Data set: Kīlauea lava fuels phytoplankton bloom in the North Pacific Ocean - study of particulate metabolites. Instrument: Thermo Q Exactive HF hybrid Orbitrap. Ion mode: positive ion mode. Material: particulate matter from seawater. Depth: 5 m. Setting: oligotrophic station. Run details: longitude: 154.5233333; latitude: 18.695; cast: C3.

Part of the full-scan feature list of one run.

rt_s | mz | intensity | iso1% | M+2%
255 | 124.0413 | 2.6e5 | - | -
255 | 180.5744 | 3.6e4 | - | -
255 | 405.1351 | 2.6e5 | 15 | -
255 | 252.0802 | 2.0e5 | 21 | -
255 | 244.0915 | 4.0e4 | - | -
256 | 382.1497 | 1.9e5 | - | -
256 | 231.5670 | 7.7e4 | - | -
256 | 467.1059 | 5.7e4 | - | -
256 | 382.1563 | 4.2e4 | - | -
256 | 210.1063 | 3.3e4 | - | -
256 | 171.1010 | 3.2e4 | - | -
256 | 192.0957 | 3.2e4 | - | -
257 | 111.5379 | 4.8e4 | - | -
257 | 120.0238 | 4.8e5 | - | -
257 | 99.0141 | 5.1e4 | - | -
257 | 153.0547 | 4.2e4 | - | -
258 | 124.0413 | 2.6e5 | - | -
258 | 111.5411 | 2.2e5 | - | -
258 | 504.2652 | 5.2e4 | - | -
259 | 123.0457 | 6.1e4 | - | -
259 | 156.9906 | 2.3e5 | - | -
260 | 213.2834 | 3.2e4 | - | -
260 | 214.9003 | 3.2e4 | - | -
260 | 339.1915 | 8.7e4 | - | -
260 | 222.6149 | 4.5e4 | - | -
260 | 214.1152 | 3.3e4 | - | -
260 | 111.5220 | 4.9e4 | - | -
260 | 102.0276 | 4.9e4 | - | -
260 | 159.9647 | 3.8e4 | - | -
260 | 173.9594 | 3.3e4 | - | -
261 | 111.0206 | 5.3e5 | - | -
261 | 94.5461 | 1.8e5 | - | -
261 | 188.5634 | 1.6e5 | - | -
261 | 180.5744 | 3.9e4 | - | -
261 | 124.0413 | 2.7e5 | 7 | -
261 | 157.0859 | 4.1e4 | - | -
262 | 99.0140 | 4.5e4 | - | -
263 | 156.9906 | 2.3e5 | - | -
263 | 222.6129 | 4.9e4 | - | -
263 | 119.0857 | 3.4e4 | - | -
264 | 111.5379 | 4.4e4 | - | -
264 | 158.0029 | 6.9e5 | - | -
264 | 121.9664 | 3.1e5 | - | -
264 | 123.9645 | 1.6e5 | - | -
264 | 161.0057 | 3.4e4 | - | -
264 | 111.5221 | 4.9e4 | - | -
266 | 111.5379 | 4.1e4 | - | -
266 | 94.5468 | 1.6e5 | - | -
267 | 158.0029 | 7.3e5 | - | -
267 | 567.3743 | 2.2e5 | 31 | -
267 | 303.1640 | 5.0e4 | - | -
267 | 156.9906 | 2.1e5 | - | -
267 | 188.5634 | 1.9e5 | - | -
268 | 462.2729 | 3.4e4 | - | -
268 | 94.5462 | 1.8e5 | - | -
269 | 280.1755 | 4.0e4 | - | -
269 | 127.9669 | 3.5e4 | - | -
270 | 172.9963 | 4.4e4 | - | -
270 | 285.1309 | 3.6e4 | - | -
270 | 169.9773 | 5.8e5 | - | -
270 | 520.3333 | 3.9e5 | 26 | -
270 | 283.1653 | 5.9e4 | - | -
270 | 503.3066 | 5.2e4 | - | -
270 | 158.0029 | 6.8e5 | - | -
270 | 525.2886 | 4.3e4 | - | -
270 | 173.9594 | 3.5e4 | - | -
270 | 111.0206 | 5.3e5 | - | -
271 | 156.9907 | 2.1e5 | - | -
272 | 120.0238 | 4.7e5 | - | -
272 | 111.5220 | 4.4e4 | - | -
273 | 119.0857 | 3.4e4 | - | -
273 | 227.9828 | 1.8e5 | - | -
275 | 534.3123 | 8.2e4 | - | -
275 | 171.1008 | 3.5e4 | - | -
275 | 111.5221 | 4.9e4 | - | -
275 | 167.9820 | 4.6e4 | - | -
276 | 102.0410 | 4.8e4 | - | -
276 | 124.0413 | 2.3e5 | - | -
276 | 156.9906 | 2.2e5 | - | -
276 | 188.5634 | 2.0e5 | - | -
276 | 180.5741 | 3.5e4 | - | -
276 | 266.8842 | 3.4e4 | - | -
277 | 111.5380 | 4.4e4 | - | -
277 | 190.0582 | 3.9e4 | - | -
277 | 119.0856 | 3.7e4 | - | -
277 | 144.9937 | 3.3e4 | - | -
277 | 278.0271 | 3.0e5 | 12 | -
277 | 381.1375 | 5.5e4 | - | -
277 | 274.0896 | 5.3e4 | - | -
277 | 111.5221 | 4.1e4 | - | -
277 | 198.1853 | 3.6e4 | - | -
277 | 214.0637 | 3.5e4 | - | -
278 | 216.0964 | 1.1e5 | - | -
278 | 115.0950 | 3.3e4 | - | -
278 | 120.0238 | 3.9e5 | - | -
278 | 188.5634 | 2.5e5 | - | -
278 | 172.9962 | 3.9e4 | - | -
278 | 158.0029 | 7.1e5 | - | -
278 | 102.0274 | 5.0e4 | - | -
278 | 144.9695 | 3.5e4 | - | -
279 | 277.0981 | 3.5e4 | - | -
279 | 111.5377 | 4.0e4 | - | -
279 | 101.0795 | 3.7e4 | - | -
279 | 156.9907 | 2.3e5 | - | -
280 | 548.2917 | 3.5e4 | - | -
280 | 354.0887 | 3.3e4 | - | -
280 | 94.5461 | 1.8e5 | - | -
281 | 214.1151 | 3.3e4 | - | -
281 | 158.0029 | 6.7e5 | - | -
282 | 99.0141 | 5.0e4 | - | -
282 | 213.2833 | 3.6e4 | - | -
282 | 102.0412 | 4.9e4 | - | -
282 | 144.9945 | 3.6e4 | - | -
282 | 214.9003 | 3.3e4 | - | -
283 | 103.9559 | 2.4e5 | - | -
283 | 111.5221 | 5.1e4 | - | -
283 | 158.0029 | 6.6e5 | - | -
283 | 180.5744 | 3.8e4 | - | -
284 | 111.0206 | 5.3e5 | - | -
284 | 156.9907 | 2.2e5 | - | -
284 | 113.1076 | 6.0e4 | - | -
284 | 130.1592 | 3.3e4 | - | -
285 | 222.6127 | 5.7e4 | - | -
285 | 99.0141 | 3.9e4 | - | -
285 | 197.1173 | 4.1e4 | - | -
285 | 137.9875 | 3.9e5 | - | -
286 | 120.0238 | 3.5e5 | - | -
286 | 156.9906 | 2.3e5 | - | -
286 | 111.0206 | 5.3e5 | - | -
286 | 162.9982 | 3.6e4 | - | -
286 | 506.2998 | 3.3e4 | - | -
287 | 188.5634 | 1.9e5 | 11 | -
287 | 564.3594 | 1.7e5 | 30 | -
287 | 222.6145 | 5.2e4 | - | -
287 | 99.0141 | 4.5e4 | - | -
287 | 144.9941 | 3.7e4 | - | -
287 | 158.0029 | 7.0e5 | - | -
288 | 111.5221 | 5.1e4 | - | -
288 | 180.5745 | 3.4e4 | - | -
288 | 276.9334 | 3.3e4 | - | -
288 | 120.0238 | 4.0e5 | - | -
288 | 166.0801 | 8.6e4 | - | -
288 | 124.0413 | 2.4e5 | - | -
288 | 247.1744 | 6.0e4 | - | -
289 | 111.0206 | 5.4e5 | - | -
289 | 229.1638 | 2.4e5 | 19 | -
289 | 95.0496 | 8.2e5 | - | -
290 | 111.5380 | 5.2e4 | - | -
291 | 111.0209 | 5.0e5 | - | -
291 | 95.5460 | 3.2e4 | - | -
291 | 188.5634 | 2.0e5 | - | -
291 | 94.5463 | 1.8e5 | - | -
291 | 130.0864 | 3.8e4 | - | -
292 | 124.0414 | 2.3e5 | - | -
292 | 578.3383 | 6.8e4 | - | -
292 | 102.0276 | 5.9e4 | - | -
293 | 597.4211 | 7.0e4 | - | -
293 | 147.9837 | 2.6e5 | - | -
294 | 99.0139 | 3.9e4 | - | -
294 | 119.0857 | 3.5e4 | - | -
294 | 103.9559 | 2.7e5 | - | -
294 | 173.9595 | 3.2e4 | - | -
295 | 120.0238 | 3.4e5 | - | -
295 | 134.0902 | 2.1e5 | - | -
295 | 111.5222 | 6.0e4 | - | -
295 | 111.5380 | 4.2e4 | - | -
295 | 172.9963 | 4.1e4 | - | -
295 | 109.5244 | 3.4e4 | - | -
295 | 94.5464 | 1.6e5 | - | -
295 | 99.0141 | 4.4e4 | - | -
295 | 212.1645 | 4.2e4 | - | -
296 | 198.0009 | 3.3e4 | - | -
296 | 183.1145 | 4.6e4 | - | -
296 | 157.0858 | 4.3e4 | - | -
296 | 111.0206 | 6.0e5 | - | -
296 | 172.0712 | 1.2e5 | - | -
296 | 98.9846 | 7.2e4 | - | -
296 | 170.9800 | 3.2e4 | - | -
297 | 136.1028 | 1.8e5 | - | -
297 | 191.9780 | 3.7e4 | - | -
297 | 266.0611 | 4.8e4 | - | -
297 | 226.1599 | 4.6e4 | - | -
297 | 265.0545 | 3.4e5 | 12 | -
297 | 301.1021 | 2.7e5 | 10 | -
297 | 151.0915 | 2.0e5 | - | -
297 | 296.0522 | 1.9e5 | - | -
297 | 342.1287 | 1.2e5 | - | -
297 | 151.5563 | 1.2e5 | - | -
297 | 152.0712 | 7.1e4 | - | -
297 | 277.0558 | 6.7e4 | - | -
297 | 285.1245 | 6.6e4 | - | -
297 | 333.1188 | 6.0e4 | - | -
297 | 307.0839 | 5.4e4 | - | -
297 | 237.0825 | 5.2e4 | - | -
297 | 249.0768 | 3.5e4 | - | -
297 | 220.5887 | 3.2e4 | - | -
298 | 182.1055 | 8.4e5 | 15 | -
298 | 306.0810 | 4.9e5 | 13 | -
298 | 122.0889 | 1.5e5 | - | -
298 | 440.1704 | 7.5e4 | 39 | -
